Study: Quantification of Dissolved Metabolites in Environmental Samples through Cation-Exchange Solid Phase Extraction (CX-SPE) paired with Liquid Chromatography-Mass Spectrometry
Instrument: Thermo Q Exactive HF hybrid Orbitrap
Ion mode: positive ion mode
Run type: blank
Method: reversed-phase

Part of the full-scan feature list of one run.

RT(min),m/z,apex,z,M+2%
9.13,122.556,5.1e4,-,-
9.13,293.211,4.9e4,-,-
9.14,440.063,7.0e4,-,-
9.14,460.212,1.0e5,1,-
9.14,234.185,8.3e4,-,-
9.14,227.064,6.5e4,-,-
9.14,371.149,5.1e4,-,-
9.15,188.564,3.3e5,-,-
9.15,169.009,9.2e4,-,-
9.15,259.191,6.9e4,-,-
9.15,267.138,5.0e4,-,-
9.15,190.099,5.0e4,-,-
9.15,210.612,8.3e4,-,-
9.15,379.191,5.1e4,-,-
9.16,102.092,1.5e5,-,-
9.16,287.164,7.4e4,-,-
9.16,261.149,2.0e5,1,-
9.16,102.028,1.1e5,-,-
9.16,122.538,5.7e4,-,-
9.17,289.176,1.0e5,-,-
9.17,208.099,5.0e4,-,-
9.17,412.191,4.9e4,-,-
9.18,94.546,1.3e5,-,-
9.18,318.301,7.2e4,-,-
9.18,334.234,7.0e4,-,-
9.18,259.165,5.6e4,-,-
9.19,255.586,7.2e4,-,-
9.19,448.218,3.7e5,1,-
9.20,331.133,2.7e5,1,-
9.20,440.171,2.1e5,1,-
9.20,295.191,1.6e5,-,-
9.20,476.250,1.6e5,-,-
9.20,431.192,1.4e5,1,-
9.20,468.202,6.2e4,-,-
9.20,453.174,1.2e5,-,-
9.20,372.160,5.6e4,-,-
9.22,209.077,1.2e5,-,-
9.23,103.032,2.8e5,-,-
9.23,182.033,7.9e4,-,-
9.24,167.549,1.3e5,-,-
9.25,188.564,3.6e5,-,-
9.25,102.092,1.5e5,-,-
9.26,95.050,3.0e5,-,-
9.26,437.044,6.3e4,1,-
9.27,111.021,3.7e5,-,-
9.27,102.027,1.1e5,-,-
9.27,217.123,5.5e4,-,-
9.27,333.206,7.0e4,-,-
9.27,415.212,6.5e4,-,-
9.29,460.195,1.7e5,1,-
9.29,94.546,1.4e5,-,-
9.32,95.050,2.7e5,1,-
9.33,102.092,1.5e5,-,-
9.33,361.144,5.5e4,-,-
9.33,209.077,1.2e5,-,-
9.33,101.980,7.5e4,-,-
9.33,102.088,5.9e4,-,-
9.34,95.050,2.9e5,1,-
9.34,274.036,6.8e4,-,-
9.34,332.222,5.9e4,-,-
9.35,498.177,1.3e5,-,-
9.35,209.573,5.2e4,-,-
9.35,304.191,1.9e5,1,-
9.35,418.238,6.5e4,-,-
9.36,243.196,6.4e4,-,-
9.36,278.248,2.9e5,1,-
9.36,102.092,1.4e5,-,-
9.36,214.253,5.3e4,-,-
9.38,253.123,1.6e5,1,-
9.38,197.096,7.9e4,-,-
9.38,181.015,5.1e4,-,-
9.40,188.564,3.4e5,-,-
9.40,376.249,6.8e4,-,-
9.40,223.002,5.0e4,-,-
9.40,237.128,6.7e4,-,-
9.41,283.133,2.7e5,1,-
9.41,265.123,1.8e5,1,-
9.42,288.254,2.8e5,1,-
9.42,331.191,7.2e4,-,-
9.44,102.092,1.3e5,-,-
9.44,301.180,2.7e5,1,-
9.44,437.175,1.3e5,-,-
9.45,336.254,9.1e4,-,-
9.45,375.217,5.1e4,-,-
9.45,472.213,1.3e5,-,-
9.45,181.014,6.0e4,-,-
9.46,101.980,7.4e4,-,-
9.46,361.201,5.0e4,-,-
9.47,102.041,1.3e5,-,-
9.47,122.556,6.3e4,-,-
9.47,188.563,3.2e5,-,-
9.47,299.164,5.1e4,-,-
9.48,102.092,1.5e5,-,-
9.48,436.270,1.4e5,1,-
9.48,214.070,7.6e4,-,-
9.48,410.052,1.2e5,1,-
9.48,307.106,6.1e4,-,-
9.49,94.546,1.3e5,-,-
9.49,447.200,9.8e4,1,-
9.49,284.238,5.2e4,-,-
